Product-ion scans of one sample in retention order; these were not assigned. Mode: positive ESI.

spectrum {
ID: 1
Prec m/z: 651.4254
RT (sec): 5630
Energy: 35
271.0897 <999>
313.0876 <13>
403.1391 <18>
433.2031 <48>
475.2579 <39>
501.3884 <18>
519.2261 <611>
565.2144 <47>
632.6030 <34>
633.5701 <34>
}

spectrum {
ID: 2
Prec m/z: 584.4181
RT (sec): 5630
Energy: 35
221.0800 <101>
349.3148 <74>
375.2653 <73>
395.4548 <83>
403.3386 <70>
427.3574 <82>
491.3875 <220>
492.4634 <103>
525.4772 <89>
547.3846 <128>
548.4429 <97>
565.4777 <999>
566.4445 <531>
567.2349 <67>
}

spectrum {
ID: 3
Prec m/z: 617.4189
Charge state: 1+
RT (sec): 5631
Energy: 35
181.0429 <52>
221.0688 <56>
233.1685 <50>
235.1909 <52>
247.1679 <52>
307.1142 <51>
355.1545 <63>
377.3781 <65>
431.4510 <223>
559.5246 <236>
575.4531 <64>
581.4370 <129>
598.7206 <272>
599.5545 <999>
}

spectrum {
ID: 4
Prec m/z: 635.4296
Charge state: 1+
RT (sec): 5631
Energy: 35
287.1200 <121>
289.2707 <93>
378.4348 <135>
381.2809 <237>
519.4711 <133>
572.6368 <94>
575.0040 <104>
577.6271 <157>
581.1564 <158>
589.2166 <105>
598.5574 <189>
599.6411 <139>
616.5101 <999>
617.4531 <920>
}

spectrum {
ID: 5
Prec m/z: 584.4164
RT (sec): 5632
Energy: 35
221.0918 <147>
233.1027 <73>
349.4163 <78>
361.3679 <77>
375.3428 <96>
395.4294 <81>
415.4136 <69>
491.4452 <332>
492.5340 <71>
525.4840 <80>
547.5400 <117>
548.4729 <76>
565.4478 <999>
566.4617 <472>
}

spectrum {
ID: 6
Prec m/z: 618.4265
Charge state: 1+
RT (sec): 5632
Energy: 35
221.1934 <152>
222.2056 <140>
225.1569 <157>
233.2394 <193>
237.2381 <128>
255.1220 <161>
285.1993 <174>
415.4531 <268>
491.4162 <248>
561.4611 <186>
568.5211 <130>
583.4689 <999>
601.4479 <938>
602.5078 <211>
}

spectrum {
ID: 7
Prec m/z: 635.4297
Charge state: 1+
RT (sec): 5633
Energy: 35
301.1657 <148>
377.3732 <123>
381.2892 <229>
387.1702 <99>
409.2644 <127>
557.9284 <108>
574.9194 <128>
575.6588 <119>
576.7615 <112>
598.4691 <129>
599.6126 <323>
616.5154 <999>
617.4745 <735>
618.4157 <136>
}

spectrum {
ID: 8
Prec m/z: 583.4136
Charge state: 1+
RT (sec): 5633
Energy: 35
209.0477 <66>
221.2692 <100>
247.2357 <60>
287.3428 <72>
361.2548 <68>
375.3405 <91>
397.4052 <62>
415.3716 <62>
491.3647 <195>
492.4930 <132>
547.5479 <156>
565.4756 <999>
566.4727 <371>
567.3754 <59>
}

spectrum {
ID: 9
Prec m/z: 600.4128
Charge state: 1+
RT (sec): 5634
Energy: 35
209.0859 <121>
221.0420 <362>
233.1452 <138>
365.3163 <144>
366.2175 <137>
377.3315 <162>
391.3361 <260>
411.2402 <446>
431.3055 <140>
507.4420 <555>
508.4605 <218>
563.5136 <134>
581.4560 <999>
582.4620 <750>
}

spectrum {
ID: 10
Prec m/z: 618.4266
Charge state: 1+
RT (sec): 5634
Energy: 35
221.1940 <189>
255.1417 <167>
256.2968 <127>
271.2676 <159>
299.9413 <130>
383.1818 <135>
384.3470 <250>
415.3854 <218>
491.3745 <265>
561.4268 <186>
568.3648 <186>
583.4534 <999>
601.4360 <978>
602.5037 <236>
}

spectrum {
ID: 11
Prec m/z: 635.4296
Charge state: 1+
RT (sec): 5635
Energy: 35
289.2563 <85>
321.1710 <110>
381.2427 <117>
459.3813 <93>
477.4694 <81>
574.6503 <108>
575.5712 <104>
589.5048 <107>
598.4305 <131>
599.4661 <197>
604.5091 <84>
616.5229 <999>
617.4481 <787>
618.3856 <121>
}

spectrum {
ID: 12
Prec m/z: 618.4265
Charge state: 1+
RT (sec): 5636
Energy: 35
221.2304 <157>
233.1591 <142>
234.1388 <175>
256.2765 <162>
271.2415 <135>
384.2765 <132>
415.4075 <243>
491.4332 <273>
561.4181 <191>
568.4613 <153>
583.3794 <999>
584.4835 <164>
601.4414 <805>
602.3568 <256>
}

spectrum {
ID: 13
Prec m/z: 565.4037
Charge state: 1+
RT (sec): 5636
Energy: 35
271.1259 <999>
312.8694 <47>
331.2177 <49>
357.3907 <68>
397.3467 <46>
403.1850 <52>
433.1329 <347>
473.4764 <140>
491.5481 <56>
507.5193 <123>
509.3856 <71>
529.4410 <53>
546.7856 <94>
547.5031 <355>
}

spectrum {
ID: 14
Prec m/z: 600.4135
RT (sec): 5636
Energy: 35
207.1845 <92>
221.0486 <445>
233.1884 <142>
377.3440 <158>
391.2615 <240>
411.2355 <326>
419.3810 <150>
431.4016 <168>
507.4109 <617>
508.4173 <176>
541.4213 <117>
563.4307 <213>
581.4810 <999>
582.4345 <561>
}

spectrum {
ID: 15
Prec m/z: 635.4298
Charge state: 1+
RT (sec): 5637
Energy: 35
381.1858 <207>
434.8271 <104>
447.3407 <109>
493.4620 <109>
575.4655 <112>
577.4686 <342>
580.5972 <115>
599.4482 <311>
600.4439 <175>
605.6558 <105>
608.6523 <100>
617.4558 <999>
618.3799 <941>
619.3862 <121>
}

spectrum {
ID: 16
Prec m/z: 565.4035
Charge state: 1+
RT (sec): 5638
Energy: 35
221.0507 <100>
271.0816 <999>
287.1638 <59>
345.3162 <65>
357.3044 <68>
385.1968 <145>
397.3367 <73>
403.1959 <96>
433.1651 <543>
473.4706 <147>
507.4628 <74>
509.4628 <98>
546.5247 <93>
547.4305 <429>
}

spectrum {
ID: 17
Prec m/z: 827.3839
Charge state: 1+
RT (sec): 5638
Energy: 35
271.0681 <999>
313.2283 <53>
345.3486 <19>
355.3274 <21>
379.1092 <21>
402.8740 <32>
646.3934 <20>
651.4559 <28>
664.4573 <62>
665.5350 <32>
677.1464 <50>
695.4288 <718>
808.6107 <68>
809.5810 <56>
}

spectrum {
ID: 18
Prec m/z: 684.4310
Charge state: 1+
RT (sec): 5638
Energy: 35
303.3020 <132>
334.3095 <119>
341.2339 <131>
397.1162 <114>
403.3586 <129>
429.0385 <999>
496.1684 <125>
534.4985 <125>
600.2178 <214>
634.4656 <163>
648.7424 <165>
665.5507 <439>
666.6998 <735>
667.6691 <101>
}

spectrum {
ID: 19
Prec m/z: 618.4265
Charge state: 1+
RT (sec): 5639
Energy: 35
209.0997 <123>
221.1029 <140>
225.1634 <228>
233.1772 <142>
255.2524 <167>
273.1666 <162>
383.3633 <167>
414.2224 <150>
431.4139 <158>
490.4396 <241>
567.4847 <138>
582.3391 <999>
599.4647 <859>
600.4484 <803>
}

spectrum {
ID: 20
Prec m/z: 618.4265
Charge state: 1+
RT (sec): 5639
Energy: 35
221.1130 <231>
225.1349 <172>
233.1834 <217>
255.2820 <225>
287.2467 <133>
337.2701 <140>
383.3026 <302>
399.2161 <152>
414.3130 <377>
490.3203 <337>
582.4526 <999>
583.5676 <171>
600.4567 <731>
601.4375 <205>
}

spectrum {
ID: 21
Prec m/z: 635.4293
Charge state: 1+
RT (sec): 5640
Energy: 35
229.1453 <151>
377.1918 <153>
453.2679 <130>
543.6446 <120>
575.4589 <185>
576.2999 <161>
577.5184 <196>
589.6152 <146>
591.5427 <164>
599.2021 <161>
600.1077 <208>
617.4971 <715>
618.4763 <999>
619.3378 <121>
}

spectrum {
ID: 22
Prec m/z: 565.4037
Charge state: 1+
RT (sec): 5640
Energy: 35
271.0649 <999>
309.1925 <49>
357.2753 <72>
385.4421 <54>
415.3666 <49>
433.1124 <463>
473.4925 <98>
491.5208 <59>
505.4554 <61>
507.4216 <108>
509.5300 <102>
523.5137 <48>
546.6734 <132>
547.5327 <430>
}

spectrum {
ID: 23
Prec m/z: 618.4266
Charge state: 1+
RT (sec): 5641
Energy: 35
209.1972 <153>
221.1806 <232>
223.1710 <119>
225.1454 <170>
233.1919 <172>
255.2085 <167>
299.3140 <137>
383.3427 <208>
414.2788 <213>
431.3211 <262>
490.3571 <235>
582.3012 <999>
599.4829 <831>
600.4843 <591>
}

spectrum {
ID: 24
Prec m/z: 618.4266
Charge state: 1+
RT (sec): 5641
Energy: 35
221.1815 <301>
225.1664 <178>
233.2081 <222>
247.2619 <151>
255.2072 <274>
360.2477 <172>
383.3806 <316>
414.4370 <205>
432.1950 <221>
490.3356 <330>
582.4472 <999>
583.5275 <206>
600.4408 <794>
601.4731 <269>
}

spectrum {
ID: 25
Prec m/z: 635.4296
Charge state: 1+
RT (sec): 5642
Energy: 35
323.2030 <102>
363.2819 <95>
382.1138 <105>
401.3245 <116>
481.3210 <117>
535.5565 <103>
548.5255 <87>
576.6872 <132>
577.6788 <93>
599.4960 <160>
600.5522 <123>
617.4221 <999>
618.3289 <817>
619.2645 <89>
}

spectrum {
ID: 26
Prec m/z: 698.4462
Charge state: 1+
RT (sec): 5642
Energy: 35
311.3020 <208>
487.2411 <332>
489.4114 <161>
501.6732 <289>
521.3814 <239>
522.5884 <227>
525.4345 <271>
638.5714 <186>
645.4739 <275>
653.8170 <170>
654.4504 <170>
666.4337 <244>
679.7097 <737>
680.6204 <999>
}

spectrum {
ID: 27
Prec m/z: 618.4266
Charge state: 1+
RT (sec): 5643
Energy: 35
221.0866 <277>
225.1581 <240>
233.1395 <267>
255.2829 <187>
273.3127 <149>
299.3386 <188>
383.2756 <208>
414.2871 <225>
431.4377 <294>
490.4642 <312>
581.8103 <212>
582.4595 <875>
599.4846 <999>
600.5329 <675>
}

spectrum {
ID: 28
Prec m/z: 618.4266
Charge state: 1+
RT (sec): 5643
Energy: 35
221.0953 <292>
225.1481 <232>
233.0366 <304>
255.1591 <222>
273.2407 <143>
364.3746 <146>
383.2439 <269>
414.3646 <296>
490.3642 <381>
567.4772 <156>
582.4467 <999>
583.4573 <146>
600.4118 <996>
601.5787 <185>
}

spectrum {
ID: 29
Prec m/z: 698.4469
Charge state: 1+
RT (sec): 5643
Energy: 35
266.9782 <187>
449.3549 <190>
487.5732 <477>
489.3376 <288>
501.5891 <529>
521.4931 <286>
564.3459 <230>
624.4458 <207>
625.4697 <194>
627.2820 <228>
638.6404 <267>
662.8780 <196>
679.6827 <325>
680.5855 <999>
}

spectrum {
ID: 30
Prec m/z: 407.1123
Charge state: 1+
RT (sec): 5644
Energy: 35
130.9956 <171>
159.1196 <85>
162.9666 <978>
173.0183 <248>
191.1272 <236>
217.0257 <632>
229.0530 <665>
243.0782 <111>
245.0471 <195>
351.1207 <102>
375.2079 <119>
379.1557 <999>
388.3163 <132>
389.2341 <371>
}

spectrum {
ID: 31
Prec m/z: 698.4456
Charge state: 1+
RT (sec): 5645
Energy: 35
231.2433 <166>
351.0412 <175>
385.2997 <166>
464.5178 <158>
501.5002 <564>
514.5007 <264>
521.4616 <284>
522.3611 <312>
612.3941 <166>
628.5993 <185>
645.4445 <376>
666.6631 <246>
679.5652 <727>
680.6068 <999>
}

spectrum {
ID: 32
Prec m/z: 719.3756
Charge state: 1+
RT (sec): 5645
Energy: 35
369.4174 <197>
375.3600 <210>
423.2300 <167>
469.5558 <187>
475.3317 <490>
507.3850 <485>
583.5840 <190>
584.2767 <246>
585.4052 <173>
602.3284 <152>
631.0549 <162>
645.7098 <163>
700.5219 <999>
701.4780 <857>
}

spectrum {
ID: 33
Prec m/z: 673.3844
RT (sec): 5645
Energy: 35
293.1522 <103>
491.2640 <85>
503.5522 <140>
567.2941 <228>
581.3681 <197>
585.3519 <85>
587.3104 <217>
595.2361 <89>
613.3257 <143>
614.5057 <203>
615.5628 <999>
629.3023 <125>
654.6981 <337>
655.5748 <592>
}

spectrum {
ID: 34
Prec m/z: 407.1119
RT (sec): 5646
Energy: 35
131.0641 <190>
159.0664 <100>
162.9949 <974>
172.9632 <258>
191.1297 <227>
217.0019 <589>
229.0486 <718>
245.0716 <189>
347.2594 <92>
351.1612 <113>
375.2323 <128>
379.1859 <999>
388.4106 <210>
389.2820 <349>
}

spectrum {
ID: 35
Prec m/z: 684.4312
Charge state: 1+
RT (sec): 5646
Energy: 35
221.1002 <212>
278.2242 <274>
346.1516 <236>
391.4084 <317>
419.3228 <294>
429.1533 <248>
496.4265 <220>
513.0926 <237>
597.5945 <293>
622.1013 <398>
634.5944 <261>
648.5114 <228>
665.5142 <999>
666.5264 <644>
}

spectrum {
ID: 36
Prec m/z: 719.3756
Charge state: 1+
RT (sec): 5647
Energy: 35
351.2086 <176>
475.4666 <181>
507.3513 <751>
547.2751 <267>
557.3061 <203>
583.6416 <321>
584.5490 <443>
606.5386 <175>
659.4593 <223>
673.2346 <229>
682.8315 <185>
687.6125 <184>
700.5712 <999>
701.4758 <557>
}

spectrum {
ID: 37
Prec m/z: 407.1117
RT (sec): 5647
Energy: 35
130.9718 <155>
159.0836 <83>
163.0745 <856>
172.9883 <205>
191.1142 <251>
217.0381 <533>
229.0949 <703>
245.1172 <164>
351.2811 <143>
361.2065 <80>
375.2392 <120>
379.1794 <999>
388.4743 <199>
389.2617 <372>
}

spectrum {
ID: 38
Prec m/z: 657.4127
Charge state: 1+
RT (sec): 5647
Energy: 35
401.2543 <21>
459.3013 <32>
493.4414 <45>
507.5189 <61>
551.4649 <104>
565.5143 <211>
597.3396 <76>
599.5304 <999>
625.1342 <12>
629.1199 <12>
638.7199 <26>
639.6049 <89>
}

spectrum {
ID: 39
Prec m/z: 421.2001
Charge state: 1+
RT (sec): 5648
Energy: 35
163.0193 <90>
177.0694 <171>
201.0270 <138>
219.1299 <94>
229.1270 <101>
233.1305 <102>
245.0405 <525>
247.1036 <270>
261.0975 <106>
299.1387 <204>
319.0851 <134>
337.1953 <235>
385.2847 <93>
403.2244 <999>
}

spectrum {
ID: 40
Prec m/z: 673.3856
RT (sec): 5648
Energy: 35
293.0754 <156>
341.3231 <149>
503.4053 <152>
547.2591 <145>
561.3574 <76>
567.3001 <356>
581.4609 <308>
587.1740 <81>
615.5301 <999>
629.3753 <105>
636.6398 <79>
645.3040 <117>
654.5844 <323>
655.4988 <612>
}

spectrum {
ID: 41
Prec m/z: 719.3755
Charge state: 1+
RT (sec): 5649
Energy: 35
245.1823 <134>
387.3995 <244>
469.3539 <226>
475.4792 <223>
507.2825 <735>
519.4357 <133>
545.3201 <127>
564.5056 <146>
584.6680 <183>
603.3747 <169>
659.3513 <155>
682.0368 <143>
700.5986 <999>
701.6550 <370>
}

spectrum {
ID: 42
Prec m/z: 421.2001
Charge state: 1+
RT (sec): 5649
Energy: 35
162.9793 <115>
177.0448 <163>
187.1517 <102>
201.0037 <122>
219.1097 <101>
229.1612 <147>
233.1799 <117>
245.0179 <572>
247.1783 <260>
261.0544 <107>
299.0849 <287>
319.3401 <127>
337.1714 <256>
403.2331 <999>
}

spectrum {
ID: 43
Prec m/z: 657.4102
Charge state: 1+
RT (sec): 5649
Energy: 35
401.2767 <11>
459.4418 <42>
493.4658 <65>
507.4025 <72>
541.5145 <25>
551.4666 <111>
565.5214 <191>
597.3227 <77>
599.5030 <999>
625.3770 <13>
638.6049 <21>
639.5582 <90>
}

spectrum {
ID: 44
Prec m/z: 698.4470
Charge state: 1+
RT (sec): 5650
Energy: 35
330.6586 <344>
366.2682 <217>
487.5405 <508>
488.4888 <308>
505.3309 <310>
529.3971 <242>
555.4714 <370>
627.5109 <283>
639.4556 <273>
645.5279 <888>
663.4894 <356>
671.6843 <270>
680.7984 <722>
681.6559 <999>
}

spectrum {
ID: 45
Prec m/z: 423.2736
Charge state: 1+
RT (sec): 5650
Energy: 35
163.1005 <41>
176.9781 <42>
244.9618 <79>
246.0466 <96>
247.1860 <50>
259.2529 <72>
261.1964 <90>
303.3195 <120>
319.2124 <48>
351.3250 <79>
369.3781 <200>
387.2616 <561>
404.4043 <291>
405.3182 <999>
}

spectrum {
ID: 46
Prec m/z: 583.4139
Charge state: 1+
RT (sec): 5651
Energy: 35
221.1467 <98>
233.1498 <65>
253.2183 <55>
333.3445 <53>
375.3987 <66>
403.3683 <94>
445.3831 <49>
483.4342 <68>
491.4576 <112>
509.4471 <76>
525.5366 <72>
547.5734 <140>
564.8525 <176>
565.5324 <999>
}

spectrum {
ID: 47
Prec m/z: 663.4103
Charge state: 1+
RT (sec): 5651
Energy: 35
307.3652 <77>
339.0401 <85>
411.2646 <75>
471.2132 <166>
491.3624 <66>
551.2643 <492>
561.4536 <71>
576.2023 <65>
607.4282 <999>
619.6856 <93>
625.3538 <71>
627.6295 <133>
644.5388 <251>
645.5556 <277>
}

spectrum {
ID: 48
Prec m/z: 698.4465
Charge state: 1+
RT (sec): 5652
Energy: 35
389.2548 <223>
487.4340 <341>
488.2234 <229>
501.4868 <917>
515.4949 <251>
527.1708 <303>
625.2951 <366>
639.4464 <228>
645.4354 <999>
655.6082 <260>
663.4754 <494>
680.4725 <572>
681.3509 <659>
681.9543 <649>
}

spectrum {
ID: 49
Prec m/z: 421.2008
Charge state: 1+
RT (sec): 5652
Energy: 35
163.0762 <110>
176.9850 <166>
187.0788 <107>
200.9915 <139>
233.0539 <116>
245.0764 <569>
247.1283 <266>
261.0791 <118>
299.1562 <255>
319.2379 <154>
337.1335 <220>
363.2410 <100>
393.3706 <94>
403.2184 <999>
}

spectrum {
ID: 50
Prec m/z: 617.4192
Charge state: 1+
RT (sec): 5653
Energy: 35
209.0428 <50>
221.0691 <86>
331.3326 <58>
364.3101 <53>
377.3408 <67>
391.3247 <52>
430.8270 <67>
431.5162 <173>
457.3433 <48>
523.6458 <53>
559.4545 <170>
581.5773 <114>
598.4510 <215>
599.5693 <999>
}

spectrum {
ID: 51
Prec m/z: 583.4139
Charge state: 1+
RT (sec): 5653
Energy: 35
221.1571 <56>
343.3998 <50>
361.2766 <53>
375.3888 <72>
403.4203 <80>
445.3872 <75>
463.3015 <67>
491.4495 <135>
509.3972 <56>
525.5240 <66>
527.4261 <56>
547.3919 <142>
564.5384 <155>
565.4562 <999>
}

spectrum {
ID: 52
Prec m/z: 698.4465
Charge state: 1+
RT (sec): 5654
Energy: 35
417.2064 <220>
451.7321 <203>
487.4571 <259>
488.7772 <208>
501.5229 <936>
502.5184 <239>
615.3227 <260>
629.4733 <218>
645.3942 <505>
663.4055 <238>
671.7546 <230>
680.5961 <999>
681.5544 <824>
682.5128 <326>
}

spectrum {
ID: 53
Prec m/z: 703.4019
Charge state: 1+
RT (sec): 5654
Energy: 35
453.2936 <249>
491.3412 <999>
492.2917 <10>
685.5903 <12>
}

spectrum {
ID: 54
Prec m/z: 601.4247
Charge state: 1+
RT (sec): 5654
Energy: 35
221.0614 <300>
222.2199 <113>
233.1633 <106>
262.0828 <135>
361.4268 <120>
411.3745 <134>
415.2863 <110>
508.4205 <450>
509.4164 <129>
543.5071 <150>
544.4402 <101>
565.5106 <231>
582.4736 <960>
583.5524 <999>
}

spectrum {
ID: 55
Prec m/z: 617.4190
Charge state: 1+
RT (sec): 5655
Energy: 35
181.0900 <49>
221.2534 <86>
365.4197 <61>
377.4529 <75>
379.1990 <53>
431.4460 <220>
523.5256 <69>
524.8762 <51>
541.5267 <55>
559.5744 <119>
580.3803 <61>
581.4834 <110>
598.5369 <225>
599.4760 <999>
}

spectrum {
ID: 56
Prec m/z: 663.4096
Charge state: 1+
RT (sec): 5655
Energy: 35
239.0769 <71>
471.2475 <113>
495.3091 <95>
501.4939 <64>
519.5394 <91>
551.3063 <319>
561.8083 <99>
571.2442 <79>
603.4833 <155>
604.7867 <137>
607.5028 <999>
627.4139 <136>
644.4603 <86>
645.5215 <486>
}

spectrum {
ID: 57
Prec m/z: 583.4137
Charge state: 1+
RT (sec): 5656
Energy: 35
221.2106 <90>
351.1202 <72>
361.4186 <53>
375.2941 <69>
403.2924 <55>
445.3025 <158>
463.3181 <135>
473.4369 <50>
491.5721 <171>
509.3253 <80>
525.4704 <87>
547.5954 <132>
564.6362 <215>
565.4669 <999>
}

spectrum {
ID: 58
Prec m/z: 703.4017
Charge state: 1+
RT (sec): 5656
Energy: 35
453.2973 <296>
491.3688 <999>
541.4505 <11>
}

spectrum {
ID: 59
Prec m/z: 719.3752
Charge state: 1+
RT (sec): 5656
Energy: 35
390.7298 <89>
424.2493 <70>
469.2497 <411>
475.5495 <135>
507.2548 <999>
508.2494 <344>
547.8995 <99>
600.4065 <70>
607.2872 <97>
659.6081 <83>
662.3660 <106>
687.4373 <73>
701.6396 <372>
702.6578 <112>
}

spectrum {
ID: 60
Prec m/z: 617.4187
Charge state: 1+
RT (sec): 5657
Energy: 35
221.2760 <97>
225.1380 <94>
247.2060 <55>
263.1981 <82>
365.3153 <79>
377.1684 <75>
391.3578 <76>
431.3093 <216>
525.5512 <56>
559.5991 <186>
575.6262 <62>
581.5312 <125>
598.4378 <300>
599.5899 <999>
}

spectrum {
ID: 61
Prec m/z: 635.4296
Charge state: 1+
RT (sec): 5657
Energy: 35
235.1966 <76>
293.3523 <72>
309.0427 <83>
454.4434 <106>
479.4598 <76>
491.2317 <124>
501.3842 <137>
560.6519 <127>
575.4596 <88>
576.7021 <126>
598.5189 <189>
599.4453 <161>
616.4490 <954>
617.4497 <999>
}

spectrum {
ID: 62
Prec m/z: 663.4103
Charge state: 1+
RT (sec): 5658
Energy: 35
471.4552 <70>
495.3694 <86>
501.2691 <113>
519.4991 <84>
529.1337 <60>
543.4671 <82>
551.3998 <353>
607.2727 <999>
609.4677 <73>
617.4724 <60>
619.2565 <62>
627.4711 <73>
644.6739 <146>
645.5391 <310>
}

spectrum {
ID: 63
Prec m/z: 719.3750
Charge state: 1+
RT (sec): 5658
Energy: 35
301.3028 <116>
335.3383 <128>
387.3579 <108>
435.3033 <67>
469.1933 <406>
470.3200 <180>
507.2535 <999>
508.3666 <162>
519.3165 <61>
531.6209 <95>
607.3478 <98>
645.5189 <67>
659.4241 <70>
701.7857 <435>
}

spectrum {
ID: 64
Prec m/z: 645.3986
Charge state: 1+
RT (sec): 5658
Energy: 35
269.2586 <320>
307.3579 <211>
323.2921 <182>
341.2545 <469>
359.1927 <255>
377.2382 <179>
395.3425 <325>
415.3657 <324>
433.3629 <511>
501.4242 <208>
585.4456 <280>
609.5229 <815>
626.9467 <753>
627.5635 <999>
}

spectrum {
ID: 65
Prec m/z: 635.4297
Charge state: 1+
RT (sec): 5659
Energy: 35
368.2864 <86>
405.4108 <79>
493.4202 <128>
494.5540 <92>
501.4900 <83>
575.5235 <203>
591.2950 <99>
598.2185 <143>
599.0623 <173>
599.7183 <118>
603.4399 <103>
616.5102 <958>
617.4736 <999>
618.4313 <138>
}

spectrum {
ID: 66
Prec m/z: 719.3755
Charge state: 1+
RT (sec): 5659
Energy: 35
269.0937 <46>
387.4013 <55>
441.4115 <43>
469.3443 <230>
491.5167 <45>
507.2947 <999>
508.3925 <132>
519.5067 <43>
547.3881 <49>
657.5666 <49>
659.6705 <46>
691.3137 <45>
701.5722 <284>
702.6050 <100>
}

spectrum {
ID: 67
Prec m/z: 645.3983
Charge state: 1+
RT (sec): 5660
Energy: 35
269.2363 <239>
305.3360 <116>
323.2772 <175>
339.2974 <141>
341.3175 <261>
359.2895 <217>
395.2760 <202>
415.3534 <230>
433.3495 <388>
501.3632 <187>
571.3947 <119>
609.5439 <604>
626.4928 <225>
627.4684 <999>
}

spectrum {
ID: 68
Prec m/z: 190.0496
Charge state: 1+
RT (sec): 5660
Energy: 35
119.0468 <31>
130.1372 <28>
133.0455 <37>
134.0553 <27>
147.0393 <78>
147.9954 <122>
149.0497 <999>
161.1627 <29>
162.1509 <59>
166.9132 <27>
171.1351 <46>
172.1706 <108>
172.9716 <28>
174.9718 <72>
}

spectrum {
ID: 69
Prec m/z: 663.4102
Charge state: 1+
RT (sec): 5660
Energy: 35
310.1359 <113>
499.3856 <122>
501.4874 <120>
520.5530 <187>
551.4929 <431>
552.4765 <209>
603.5644 <124>
607.3768 <999>
608.4075 <443>
620.6973 <142>
627.5781 <131>
628.4417 <174>
645.4519 <452>
646.4451 <598>
}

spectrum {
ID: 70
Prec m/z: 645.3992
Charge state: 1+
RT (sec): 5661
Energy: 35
269.2610 <247>
287.2286 <105>
307.2767 <123>
323.2866 <168>
339.2944 <125>
341.2706 <361>
359.3143 <283>
395.3731 <214>
415.3710 <309>
433.2742 <434>
501.4139 <112>
609.4858 <586>
626.4830 <212>
627.4496 <999>
}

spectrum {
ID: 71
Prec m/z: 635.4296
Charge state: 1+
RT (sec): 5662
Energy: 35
265.2434 <105>
379.2455 <122>
483.6653 <116>
493.3984 <176>
561.4503 <154>
575.5302 <156>
577.5073 <171>
589.2023 <149>
598.7767 <130>
599.5861 <183>
616.4679 <999>
617.3639 <940>
618.3937 <228>
625.3626 <111>
}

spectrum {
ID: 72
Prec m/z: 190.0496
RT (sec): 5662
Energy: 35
119.0407 <39>
122.9564 <13>
130.0240 <34>
132.0832 <16>
133.1261 <47>
134.1441 <22>
145.0730 <28>
147.0174 <55>
148.9415 <999>
159.8542 <16>
161.0747 <40>
162.1451 <104>
172.1834 <157>
175.0982 <56>
}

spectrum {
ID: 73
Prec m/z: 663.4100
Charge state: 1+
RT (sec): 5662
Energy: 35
267.2625 <206>
309.1076 <148>
363.3436 <173>
501.5092 <546>
502.4386 <267>
551.3549 <999>
552.4066 <374>
587.1718 <141>
607.1987 <890>
607.8029 <586>
608.4894 <564>
628.6105 <145>
645.6451 <649>
646.5473 <214>
}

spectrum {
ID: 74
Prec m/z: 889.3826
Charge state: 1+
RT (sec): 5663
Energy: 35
271.0556 <999>
313.2550 <11>
433.0974 <71>
475.1998 <52>
501.1285 <22>
519.0853 <498>
561.1745 <13>
641.2310 <39>
803.3427 <89>
826.6199 <12>
845.6809 <23>
853.4910 <13>
870.7708 <62>
871.6268 <31>
}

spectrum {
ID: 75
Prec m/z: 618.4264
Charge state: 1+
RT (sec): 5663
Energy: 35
221.0786 <184>
225.0896 <135>
233.1447 <196>
311.0892 <103>
383.1895 <92>
391.2060 <109>
431.2855 <288>
432.2670 <107>
490.4770 <103>
559.6207 <94>
581.5648 <179>
582.5408 <473>
599.4471 <999>
600.5713 <656>
}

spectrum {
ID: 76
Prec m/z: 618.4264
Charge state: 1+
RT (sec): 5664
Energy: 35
197.1892 <121>
221.0352 <202>
225.1655 <174>
233.2115 <133>
255.1822 <205>
285.2515 <121>
365.3635 <131>
383.2914 <221>
414.4589 <185>
432.4566 <165>
490.4520 <141>
582.4390 <820>
600.4558 <999>
601.3984 <231>
}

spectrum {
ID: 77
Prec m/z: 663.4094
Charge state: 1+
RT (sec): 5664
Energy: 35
269.0594 <100>
305.1748 <161>
342.3342 <128>
393.4046 <138>
501.5661 <204>
551.3409 <371>
552.2909 <96>
607.4166 <999>
608.3738 <659>
620.7729 <83>
627.7079 <175>
636.6400 <103>
645.9415 <785>
646.6972 <227>
}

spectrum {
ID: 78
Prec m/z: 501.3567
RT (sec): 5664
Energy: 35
149.1489 <66>
159.0975 <111>
195.1881 <263>
215.1164 <137>
269.1651 <92>
351.1184 <69>
381.3400 <73>
391.3329 <368>
403.3704 <82>
409.3289 <755>
427.3237 <273>
445.4929 <153>
465.4043 <108>
483.3725 <999>
}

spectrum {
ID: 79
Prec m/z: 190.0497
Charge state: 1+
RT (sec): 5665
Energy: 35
119.0371 <26>
119.9755 <28>
128.8744 <16>
129.9966 <34>
134.0437 <13>
143.9484 <24>
146.9895 <69>
148.1404 <129>
148.9573 <999>
161.1752 <40>
162.1709 <57>
171.1786 <49>
172.1694 <150>
175.0413 <18>
}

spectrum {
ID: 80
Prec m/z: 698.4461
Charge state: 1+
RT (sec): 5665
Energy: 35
307.3601 <25>
331.2220 <22>
419.3289 <24>
483.5010 <99>
501.4629 <999>
519.3564 <32>
563.4922 <38>
591.8666 <23>
613.4260 <24>
627.4315 <56>
645.3183 <429>
663.3905 <117>
679.5985 <45>
680.4953 <26>
}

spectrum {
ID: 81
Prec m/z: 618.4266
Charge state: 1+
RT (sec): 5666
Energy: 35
209.1581 <90>
221.1324 <130>
225.1696 <121>
233.1911 <105>
364.2277 <101>
365.3448 <110>
377.3098 <94>
431.3716 <303>
490.3270 <98>
559.4716 <124>
581.4966 <149>
582.5074 <363>
599.5624 <999>
600.4999 <566>
}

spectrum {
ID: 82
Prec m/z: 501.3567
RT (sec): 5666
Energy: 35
149.0229 <75>
159.0298 <134>
173.1833 <76>
195.1710 <258>
215.1857 <103>
269.2464 <197>
391.4525 <362>
403.4300 <73>
409.3831 <961>
427.4121 <267>
445.4579 <163>
447.3915 <75>
465.5032 <106>
483.5050 <999>
}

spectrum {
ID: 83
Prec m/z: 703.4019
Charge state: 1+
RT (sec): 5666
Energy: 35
453.2967 <253>
454.3207 <57>
491.3825 <999>
492.4312 <239>
686.5244 <23>
}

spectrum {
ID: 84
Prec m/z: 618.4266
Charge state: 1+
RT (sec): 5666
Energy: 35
221.2568 <145>
233.2803 <146>
255.2174 <176>
273.2530 <162>
364.1511 <104>
365.3221 <170>
383.2017 <144>
414.4025 <156>
432.5123 <126>
490.4826 <148>
564.4296 <129>
582.4791 <682>
600.4841 <999>
601.4439 <221>
}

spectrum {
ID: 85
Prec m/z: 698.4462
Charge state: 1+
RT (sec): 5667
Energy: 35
227.2258 <32>
389.3505 <51>
411.4877 <33>
433.1743 <59>
473.1318 <43>
483.4885 <86>
501.4238 <999>
525.3365 <33>
627.4861 <90>
645.4601 <481>
662.8390 <127>
663.6550 <91>
679.4646 <49>
680.6636 <73>
}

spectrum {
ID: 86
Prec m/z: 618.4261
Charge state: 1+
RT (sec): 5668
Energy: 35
221.1773 <128>
225.1513 <121>
233.1849 <142>
365.2879 <126>
377.2543 <112>
391.3713 <102>
431.3207 <178>
490.4894 <101>
525.4509 <95>
559.3465 <94>
581.5488 <105>
582.4042 <399>
599.4708 <999>
600.4991 <455>
}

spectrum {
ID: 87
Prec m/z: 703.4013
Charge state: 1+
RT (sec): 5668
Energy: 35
307.2742 <10>
453.3256 <286>
454.4067 <65>
491.3641 <999>
492.3574 <256>
686.5808 <22>
}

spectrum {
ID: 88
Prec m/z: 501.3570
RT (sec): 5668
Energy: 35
149.0910 <78>
159.0564 <120>
195.1389 <303>
215.1225 <144>
269.1997 <107>
325.2374 <79>
389.4806 <86>
391.3697 <386>
409.4326 <999>
427.5036 <283>
445.3830 <116>
465.5053 <102>
482.6658 <95>
483.3961 <918>
}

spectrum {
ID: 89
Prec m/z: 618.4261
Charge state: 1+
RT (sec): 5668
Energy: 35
221.0962 <199>
225.1579 <117>
233.2758 <207>
247.2209 <144>
291.3334 <166>
383.3921 <164>
414.4385 <241>
432.3116 <127>
439.4844 <122>
490.3331 <181>
582.3909 <600>
583.5333 <144>
600.4059 <999>
601.4557 <304>
}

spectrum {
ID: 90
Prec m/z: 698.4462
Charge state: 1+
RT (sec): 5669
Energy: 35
428.2189 <35>
483.4186 <64>
501.5311 <999>
519.4141 <64>
525.2695 <78>
614.5157 <59>
623.5970 <33>
627.3777 <35>
645.3802 <543>
653.5132 <43>
663.3456 <224>
679.6763 <64>
680.5992 <106>
681.4835 <51>
}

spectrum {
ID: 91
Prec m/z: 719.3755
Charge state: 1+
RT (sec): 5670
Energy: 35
331.1965 <89>
358.7531 <75>
387.3011 <95>
405.4017 <151>
469.4169 <191>
491.4499 <132>
507.3587 <999>
550.4521 <107>
561.2789 <143>
584.2125 <151>
598.1852 <95>
626.1809 <77>
700.2990 <103>
701.2177 <213>
}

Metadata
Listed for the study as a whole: Petroselinum crispum, blank sample
Mass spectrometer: LTQ-FT (Thermo Fisher Scientific)
Sample: tissue: shoot; organism: Petroselinum crispum; cultivar: Paramount; treatment: cultivation shelf grown
Title: LC-MS analysis of parsley
